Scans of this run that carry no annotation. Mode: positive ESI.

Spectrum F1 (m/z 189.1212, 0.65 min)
mz	Rel. Int.
81.0439	3.6
83.0618	5.7
86.0962	100.0
93.0471	8.7
103.0528	8.6
105.0442	3.5
110.0694	19.2
118.0646	3.4
120.0789	20.4
121.0837	4.9
132.1001	21.6
136.0879	3.8
143.1178	3.3

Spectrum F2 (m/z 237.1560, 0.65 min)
mz	Rel. Int.
72.0809	4.9
84.0804	10.6
86.0946	4.0
103.0536	11.4
104.0562	2.1
107.0480	36.1
108.0512	4.5
110.0233	2.9
110.0696	5.2
120.0792	100.0
121.0651	3.4
121.0822	4.8
129.1006	2.6
130.0848	12.3
141.0992	3.4
147.1121	5.4
220.1300	8.6

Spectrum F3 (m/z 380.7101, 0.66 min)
mz	Rel. Int.
101.0702	2.3
129.1015	2.3
130.0855	2.2
132.1000	2.0
136.0602	13.5
145.0960	6.0
147.1138	2.5
148.0609	2.6
155.0780	2.1
162.0751	21.4
173.0893	5.2
188.0543	14.7
192.0494	13.4
201.0853	2.2
206.0651	11.7
234.0603	15.9
252.0697	100.0
253.0730	3.0
260.1950	2.1

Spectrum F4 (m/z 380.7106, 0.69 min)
mz	Rel. Int.
84.0444	2.5
101.0696	2.6
102.0538	2.2
129.0658	2.0
129.1009	2.0
136.0603	13.5
145.0956	6.3
147.1110	3.2
148.0602	3.5
155.0787	2.1
162.0754	24.0
173.0900	4.9
188.0544	15.4
192.0494	17.7
201.0848	2.4
206.0649	10.4
234.0595	16.6
252.0701	100.0
253.0738	4.1
260.1949	2.1

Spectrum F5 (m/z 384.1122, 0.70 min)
mz	Rel. Int.
136.0605	12.2
148.0603	2.3
162.0756	22.6
188.0547	16.0
192.0496	16.1
206.0648	11.1
234.0598	16.0
252.0703	100.0
253.0732	10.1
384.1111	2.9

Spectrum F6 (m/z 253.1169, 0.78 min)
mz	Rel. Int.
60.0462	2.6
84.0471	2.4
84.0818	5.3
102.0558	2.3
103.0553	5.5
110.0711	11.7
120.0801	100.0
121.0834	9.5
129.1066	2.2
131.0502	3.9
136.0759	2.0
144.0799	3.5
149.0595	2.8
162.0891	3.2
166.0859	15.3
167.1142	3.3
195.1130	15.0
207.1075	2.8

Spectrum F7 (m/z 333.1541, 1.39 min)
mz	Rel. Int.
99.0553	2.3
107.0490	26.8
110.0703	2.1
114.0914	3.5
132.0797	4.8
144.0809	3.4
149.0586	8.3
159.0907	11.7
170.0597	2.9
171.1488	5.0
185.1055	2.4
187.0861	5.5
206.1171	100.0
207.1191	3.1
230.1265	2.2
245.0910	4.3
318.2169	2.2
319.2012	2.1

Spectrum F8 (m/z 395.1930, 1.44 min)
mz	Rel. Int.
96.0432	4.1
110.0711	4.6
120.0800	100.0
121.0816	9.8
131.0824	8.4
136.0776	10.6
141.0657	7.4
146.0594	4.6
159.0752	4.1
159.0912	3.7
199.0864	6.3
221.1266	5.3
237.1211	10.3
238.1200	4.9
309.1850	4.4
314.2071	3.8

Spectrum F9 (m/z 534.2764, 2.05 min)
mz	Rel. Int.
86.0978	8.3
130.0823	16.7
136.0753	7.3
142.0873	5.9
157.0954	7.2
167.0767	7.8
173.0911	19.7
175.1077	37.9
185.0905	44.4
187.1076	100.0
188.1068	6.7
199.0711	5.9
201.0866	24.6
203.0989	12.8
215.1030	16.2
217.0811	22.9
217.1566	6.7
228.1351	6.2
245.0749	8.8
300.1176	50.5
301.1195	12.5
316.1147	35.1
317.1138	13.5
318.1305	69.8
319.1324	11.1
387.1880	7.8
389.2015	19.1
417.1950	6.9

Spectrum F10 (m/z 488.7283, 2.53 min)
mz	Rel. Int.
86.0973	5.3
110.0714	3.5
120.0802	100.0
121.0834	9.6
129.0666	3.5
129.1042	3.4
136.0749	5.7
143.1167	3.3
173.0538	4.3
175.1186	15.9
177.1018	12.7
183.1134	3.0
191.1179	4.9
201.1232	5.1
203.1035	3.6
205.0963	7.3
219.1119	3.5
229.1542	3.3
244.0919	3.5
255.1443	39.5
256.1469	5.3
272.1708	7.1
276.1347	6.1
288.0810	8.1
343.2085	21.4
344.2138	4.5
359.1210	5.5
458.2363	12.7

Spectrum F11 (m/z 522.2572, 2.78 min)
mz	Rel. Int.
70.0662	4.5
120.0801	5.8
132.1008	2.5
136.0751	92.0
137.0785	8.4
147.0434	3.5
181.0623	2.5
181.0966	45.3
182.0991	3.8
183.1492	3.3
202.0866	5.2
209.0915	3.2
217.1178	10.3
229.1541	100.0
230.1572	12.0
258.0767	6.7
264.1343	2.9
275.1024	6.5
292.1290	11.1
339.2019	3.2

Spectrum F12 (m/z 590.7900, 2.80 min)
mz	Rel. Int.
128.1064	6.9
129.1014	25.3
136.0749	9.1
155.1184	3.3
173.1278	100.0
174.1306	11.0
201.1223	15.1
215.1018	4.0
217.0819	9.0
226.1543	25.5
227.1547	3.5
237.1215	6.4
245.0768	16.6
265.1177	4.5
276.1545	18.3
288.1188	3.8
316.1505	8.2
328.1132	20.5
329.1161	3.2
346.1243	20.3
347.1288	4.4
359.1567	4.0
373.2078	49.8
374.2116	10.2
445.1933	5.3
472.2773	6.0
491.1762	7.8
509.1910	4.8

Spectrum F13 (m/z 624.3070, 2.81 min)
mz	Rel. Int.
120.0804	18.1
171.1119	9.5
199.1074	15.4
203.1019	2.7
221.1132	8.2
282.1443	4.6
288.1336	4.5
300.1552	4.0
318.1659	38.4
319.1690	5.5
413.9771	2.0
465.2344	5.0
475.9936	2.3
477.9890	3.7
540.0065	10.8
558.0162	3.5
622.0290	100.0

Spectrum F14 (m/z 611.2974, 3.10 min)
mz	Rel. Int.
70.0659	9.8
86.0973	5.2
110.0710	11.3
127.0871	4.8
141.0646	6.1
147.0767	4.3
155.0805	23.0
167.0903	4.3
173.1285	4.0
186.0862	15.2
195.0863	7.4
223.1558	4.9
244.1285	100.0
245.1317	14.3
257.1236	10.9
266.1233	6.9
308.1721	4.3
309.1691	4.4
337.1627	4.2
348.1629	3.9
423.1999	5.4
481.2036	8.2
494.2477	18.3
495.2529	4.2
522.2416	14.5
538.2256	10.0
607.3304	3.7
609.2661	5.2

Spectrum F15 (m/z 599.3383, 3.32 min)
mz	Rel. Int.
70.0662	6.2
86.0967	6.9
120.0807	3.6
141.1017	29.3
157.1324	4.9
169.0967	100.0
170.0992	9.0
185.1280	7.5
187.1076	8.2
201.1225	30.7
202.1254	3.2
203.1382	20.9
229.1177	16.7
229.1541	15.3
254.1853	11.3
274.1753	4.5
282.1809	33.0
283.1837	5.4
300.1546	4.5
326.1702	32.0
327.1743	4.5
369.2144	3.5
371.2286	55.8
372.2318	12.4
397.2079	31.6
398.2101	5.7
482.2960	3.4
510.2903	7.7

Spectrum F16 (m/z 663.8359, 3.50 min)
mz	Rel. Int.
70.0666	11.5
104.0532	17.7
120.0817	6.6
129.1013	5.8
141.1015	8.7
158.0998	27.6
159.0932	9.2
169.0966	25.9
170.1006	7.6
183.1486	5.6
203.1207	76.1
204.1229	10.7
229.1541	100.0
230.1563	12.1
231.1156	15.1
249.1248	5.4
263.1368	6.0
268.1642	8.5
269.1664	9.8
277.1182	7.7
278.1221	5.1
297.1554	10.6
326.1609	5.8
339.2015	5.6
346.1446	9.7
384.2307	5.3
441.2295	11.4
446.2133	6.1

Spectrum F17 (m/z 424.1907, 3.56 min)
mz	Rel. Int.
124.0754	14.4
180.1016	100.0
181.1048	11.6
303.1704	15.1
304.1740	2.7

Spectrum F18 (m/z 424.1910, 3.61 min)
mz	Rel. Int.
86.0976	2.3
110.0722	2.1
120.0803	4.0
124.0750	17.7
173.1291	2.4
180.1018	100.0
181.1053	9.8
303.1709	10.6

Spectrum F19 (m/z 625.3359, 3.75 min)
mz	Rel. Int.
129.1024	3.6
159.0911	2.1
229.1550	4.3
393.9707	2.4
413.9790	2.1
455.9888	2.4
475.9946	3.0
477.9914	4.5
540.0072	11.6
541.0096	2.1
558.0190	4.7
622.0306	100.0
623.0335	25.6

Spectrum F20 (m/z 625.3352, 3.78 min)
mz	Rel. Int.
393.9722	2.6
455.9874	2.4
475.9940	3.0
477.9903	4.6
540.0073	11.5
541.0099	2.1
558.0175	4.0
622.0306	100.0
623.0337	26.2

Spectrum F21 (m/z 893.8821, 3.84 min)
mz	Rel. Int.
208.0646	2.4
319.2436	3.2
337.2523	15.4
338.2581	5.3
462.2690	100.0
463.2717	29.1
464.2708	9.3
480.2796	42.0
481.2825	12.0
482.2814	4.3
498.2903	25.6
499.2927	7.5
500.2921	2.7
516.3001	4.1

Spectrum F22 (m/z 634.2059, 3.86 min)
mz	Rel. Int.
159.0919	2.4
229.1528	2.2
243.1357	2.7
260.1077	4.6
263.1378	4.7
500.2106	2.1
518.2303	2.6
536.2369	100.0
537.2406	33.0
538.2390	10.8
554.2475	8.0
555.2509	3.5

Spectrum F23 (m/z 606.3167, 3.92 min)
mz	Rel. Int.
110.0720	5.6
129.1028	6.5
147.0770	4.4
159.0914	5.0
171.1151	5.4
173.1282	5.1
185.1624	7.0
201.1241	6.1
213.1584	6.1
229.1218	6.6
229.1543	7.0
330.1601	4.6
331.1631	4.4
343.1680	6.8
344.1736	6.0
358.1533	23.5
359.1612	100.0
360.1640	19.9
462.2675	4.6
464.2189	12.4
465.2249	15.0
466.2358	34.1
467.2423	25.0
468.2488	10.7
482.2313	20.3
483.2393	5.8
589.3049	6.5
591.3206	9.1

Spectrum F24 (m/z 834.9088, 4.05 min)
mz	Rel. Int.
125.0705	8.1
130.0513	9.0
147.0767	18.2
159.0930	20.9
180.1024	16.5
185.1655	9.6
242.1149	11.8
256.1446	31.2
284.1403	49.5
285.1422	8.8
301.1140	8.7
303.1707	14.2
316.1297	14.9
333.1576	28.2
400.1968	9.7
416.1441	9.2
428.1953	9.3
430.2108	100.0
431.2126	31.1
470.1558	8.9
487.1804	14.6
600.2664	16.3
616.2930	9.1
682.3109	10.6
699.3359	32.3
700.3378	10.7
812.4179	25.8
813.4197	12.7

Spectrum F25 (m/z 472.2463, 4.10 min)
mz	Rel. Int.
124.0765	4.7
126.0212	2.4
162.0958	2.2
166.0512	2.2
168.0662	6.6
169.0735	2.4
180.1030	100.0
181.1048	14.4
182.1084	2.2
245.1854	2.2
303.1720	18.5
317.1469	2.0
343.1672	2.4
344.1718	4.1
345.1466	54.9
346.1484	10.5
347.1625	23.9
348.1664	7.1
351.1874	4.0
352.1956	2.2
369.2004	3.4
451.1711	2.3

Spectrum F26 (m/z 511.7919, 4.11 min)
mz	Rel. Int.
120.0792	7.1
126.0223	31.1
157.1023	6.7
173.0942	6.8
175.1122	6.9
183.1187	8.8
197.1346	7.6
199.1508	13.0
208.0648	12.5
211.1462	11.0
225.1638	7.6
227.1443	25.6
229.1559	8.1
235.1513	10.6
247.1120	12.8
253.1588	13.2
307.2443	8.2
317.2277	27.3
335.2398	100.0
336.2391	13.8
343.1670	11.3
353.2484	50.4
354.2520	8.1
371.2598	11.1
460.2541	47.7
461.2505	7.9
478.2625	34.1
496.2741	12.1

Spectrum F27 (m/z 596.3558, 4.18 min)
mz	Rel. Int.
126.0913	2.7
166.0868	4.3
180.1025	2.2
343.1673	25.2
344.1738	54.7
345.1810	80.6
346.1846	15.4
347.1862	2.0
468.2513	6.9
469.2581	7.3
470.2673	100.0
471.2710	27.1
472.2733	4.3
593.3346	11.2
594.3388	6.5
596.3553	20.5

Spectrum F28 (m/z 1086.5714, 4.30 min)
mz	Rel. Int.
185.1294	9.1
256.1463	26.4
284.1411	45.5
355.2126	9.3
371.1941	11.7
383.2101	44.0
384.2140	10.1
389.2061	13.3
413.2241	12.5
415.1814	10.0
488.2737	9.1
511.2699	24.0
567.3325	17.1
571.3062	10.5
599.3043	15.8
640.3118	19.9
698.3726	55.4
699.3754	19.4
700.3773	8.0
771.4070	100.0
772.4124	48.5
773.4196	9.8
826.4329	18.1
827.4363	9.0
902.4505	14.1
955.4752	15.9
956.4783	7.8
1086.5732	75.9

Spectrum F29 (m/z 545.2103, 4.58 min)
mz	Rel. Int.
135.1169	6.7
147.1164	4.8
171.1158	4.4
253.1956	5.5
269.1894	4.4
317.2166	5.6
355.2612	18.2
356.2720	5.1
393.2795	12.1
409.1848	9.0
411.2283	7.9
411.2907	40.4
412.2898	5.8
412.3163	4.5
427.1959	9.2
429.2322	7.2
429.3013	100.0
430.3056	33.1
431.3069	6.0
445.2066	8.7
447.2390	6.4
462.2064	4.5
465.2495	7.4
509.1922	4.5
527.2033	9.7
528.2136	4.8
543.3250	8.2
545.2146	12.7

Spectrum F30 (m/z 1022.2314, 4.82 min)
mz	Rel. Int.
319.2422	2.6
337.2520	7.6
338.2594	3.1
343.2646	2.5
353.2494	3.4
355.2651	99.8
356.2684	24.0
357.2704	4.1
371.2599	3.0
373.2752	100.0
374.2773	25.8
375.2779	3.6
391.2877	11.5
392.2899	2.5
817.5858	2.1

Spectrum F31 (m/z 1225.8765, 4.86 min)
mz	Rel. Int.
337.2545	4.7
355.2651	50.3
356.2686	12.4
373.2758	100.0
374.2792	26.6
375.2819	3.5
391.2866	16.4
392.2900	4.2
817.5873	4.1
818.5911	2.1

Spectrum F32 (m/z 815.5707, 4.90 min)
mz	Rel. Int.
245.1545	10.4
246.1574	2.3
253.1599	3.0
271.1701	14.8
272.1735	3.1
297.1865	2.3
317.2280	5.3
335.2385	28.0
336.2414	7.1
353.2494	100.0
354.2526	27.3
355.2628	11.8
356.2676	2.9
371.2601	48.7
372.2634	13.4
373.2749	13.7
374.2791	3.7
389.2710	41.3
390.2742	11.2

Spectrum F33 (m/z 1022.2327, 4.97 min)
mz	Rel. Int.
337.2536	7.7
338.2575	2.1
355.2649	66.9
356.2682	17.5
357.2716	2.4
373.2754	100.0
374.2791	26.2
375.2823	3.9
391.2863	70.3
392.2894	18.5
393.2912	2.8
817.5873	5.3
818.5900	3.0

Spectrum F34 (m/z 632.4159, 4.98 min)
mz	Rel. Int.
159.1174	4.4
161.1340	2.6
195.1373	2.1
337.2572	4.5
338.2585	2.0
355.2655	24.6
356.2683	5.5
373.2757	9.1
374.2747	1.9
391.2876	2.5
401.2545	2.3
410.2559	3.6
419.2643	3.8
429.2334	7.9
437.2732	3.1
437.7838	2.0
446.2815	7.3
446.7774	2.2
447.2436	31.8
448.2451	8.0
449.2470	2.1
465.2553	9.9
483.2662	4.2
614.4058	2.3
614.9056	3.7
623.4097	3.9
623.9147	3.3
632.4145	100.0

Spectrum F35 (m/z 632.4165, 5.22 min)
mz	Rel. Int.
213.1647	2.2
245.1548	3.6
247.1714	3.3
261.1856	2.4
337.2552	4.1
355.2651	100.0
356.2683	25.8
357.2725	3.3
373.2750	35.3
374.2799	7.9
410.2601	4.3
419.2654	4.1
428.2713	7.3
428.7744	4.6
429.2336	4.7
447.2438	19.9
448.2484	5.0
465.2549	46.9
466.2587	13.7
467.2611	2.6
483.2672	12.3
484.2650	3.4

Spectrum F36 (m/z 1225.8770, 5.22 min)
mz	Rel. Int.
355.2652	40.4
356.2684	10.3
373.2760	100.0
374.2792	25.5
375.2821	3.5
391.2867	7.2
781.5654	2.1
799.5768	7.1
800.5797	3.6
817.5873	23.3
818.5911	12.5
819.5936	3.6

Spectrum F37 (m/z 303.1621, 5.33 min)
mz	Rel. Int.
81.0689	4.0
91.0560	12.2
95.0865	5.0
105.0678	3.8
109.1026	14.2
119.0492	26.4
120.0568	4.5
121.0650	9.3
124.0724	7.3
131.0866	5.1
135.0443	20.1
137.0581	8.8
145.0667	4.8
145.1015	4.0
147.0460	7.8
148.0509	23.6
149.0612	7.2
161.0609	4.2
161.0946	12.1
165.0552	100.0
166.0583	6.4
175.0766	4.6
175.1136	5.1
180.1027	8.1
191.0713	4.0
205.0856	7.4
285.1520	5.4
303.1599	25.5

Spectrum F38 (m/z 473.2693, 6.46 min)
mz	Rel. Int.
107.0852	3.9
120.9668	9.3
136.9302	4.8
154.9417	6.3
172.9563	4.3
195.0019	11.8
210.9657	6.2
228.9804	12.0
246.9901	6.7
270.9291	6.0
290.9324	5.9
308.9462	16.7
313.2745	69.2
314.2777	10.5
326.9576	9.5
353.2700	8.6
364.9777	8.4
393.1777	5.2
415.2233	17.8
416.2303	5.1
431.1888	4.2
433.2340	100.0
434.2371	15.0
449.1971	45.3
450.2033	10.5
467.2112	21.6
468.2163	9.6
470.3247	5.4

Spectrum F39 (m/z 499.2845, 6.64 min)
mz	Rel. Int.
136.9307	8.9
154.9412	5.8
195.0015	15.9
210.9678	7.0
228.9779	12.3
308.9469	12.5
313.2759	10.9
339.2242	8.9
339.2907	52.6
340.2968	11.3
364.9722	4.4
379.2832	7.7
419.1852	8.3
437.1897	4.7
441.2422	12.1
442.2485	4.5
457.2042	10.2
459.2525	100.0
460.2535	15.8
467.2086	5.2
467.3024	8.0
475.2152	94.0
476.2168	22.9
477.2258	5.7
493.2253	8.3
497.3586	5.3

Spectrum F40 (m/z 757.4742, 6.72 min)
mz	Rel. Int.
487.2333	0.7
754.5330	0.5
757.4753	100.0

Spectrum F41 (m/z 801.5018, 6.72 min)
mz	Rel. Int.
89.0578	0.8
133.0873	0.9
233.1895	0.6
278.2207	0.8
685.3877	0.7
798.5447	0.7
801.5009	100.0

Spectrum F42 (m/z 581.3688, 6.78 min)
mz	Rel. Int.
195.0038	12.9
327.1874	6.5
345.1974	4.2
459.2169	4.6
579.3470	5.0
581.3675	100.0

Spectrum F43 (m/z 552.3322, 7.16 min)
mz	Rel. Int.
81.0693	2.2
83.0878	2.3
88.0417	4.1
98.9843	4.6
109.1040	2.5
121.0997	2.2
123.1179	4.1
135.1155	2.2
155.0103	18.3
173.0196	15.5
242.9959	2.5
293.2852	9.2
367.3228	100.0
368.3260	29.9
369.3304	2.5
380.3152	18.7
381.3208	4.1
447.2889	2.9
550.6298	2.0

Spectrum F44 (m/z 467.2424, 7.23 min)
mz	Rel. Int.
149.0979	5.8
155.0075	4.2
267.1601	4.5
285.1735	8.4
294.3165	100.0
295.3186	24.6
296.3232	4.4
303.1841	8.6
312.3286	21.3
339.2203	5.5
392.2981	4.8
448.3233	7.4
467.2414	6.7

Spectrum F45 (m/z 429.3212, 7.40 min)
mz	Rel. Int.
109.1021	5.4
137.0936	6.6
165.0924	73.0
166.0936	10.6
311.2949	6.2
355.2157	12.6
373.2296	8.1
429.3209	100.0

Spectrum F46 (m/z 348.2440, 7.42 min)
mz	Rel. Int.
93.0210	3.6
95.0855	6.4
112.0279	8.3
121.0363	4.0
131.0032	24.0
135.1161	3.6
149.0127	31.8
167.0228	13.0
223.0479	16.8
230.1347	8.6
237.2246	3.2
293.1773	18.6
294.1819	6.4
311.1904	100.0
311.2581	3.4
312.1943	19.0
313.1923	2.9
329.2025	66.7
330.2046	10.0

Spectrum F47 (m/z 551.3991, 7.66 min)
mz	Rel. Int.
81.0712	3.2
95.0859	4.8
109.1013	5.2
123.1182	4.2
131.0020	17.5
147.1160	2.8
149.0124	24.5
149.1328	2.5
167.0232	13.3
197.1203	36.8
206.1250	33.6
223.0503	2.4
243.1439	14.5
263.2380	11.5
264.2415	2.7
319.1947	18.8
320.1993	4.2
337.2061	79.9
337.2742	6.6
338.2099	18.4
339.2161	2.9
355.2166	10.9
356.2192	2.8
374.2591	100.0
374.7610	56.0
375.2622	12.0
376.2583	2.7
393.2327	8.6

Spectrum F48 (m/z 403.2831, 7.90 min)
mz	Rel. Int.
97.1023	5.2
109.1028	6.5
120.0806	37.5
166.0855	11.4
293.1771	5.4
298.2613	6.9
311.1928	25.3
311.2954	9.5
329.2007	10.6
403.2841	100.0

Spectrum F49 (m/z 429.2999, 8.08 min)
mz	Rel. Int.
109.0634	4.2
120.0812	100.0
121.0824	11.6
166.0865	44.3
311.2932	6.5
319.2267	4.8
427.3152	5.6
429.3032	4.9

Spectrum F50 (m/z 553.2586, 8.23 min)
mz	Rel. Int.
419.1834	9.0
550.6320	14.6
551.3596	2.5
551.6311	3.2
553.2592	100.0

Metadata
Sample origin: Mus musculus
Instrument: impact
Method: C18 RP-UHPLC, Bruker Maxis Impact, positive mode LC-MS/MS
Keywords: GNPS, Metabolomics, mus musculus
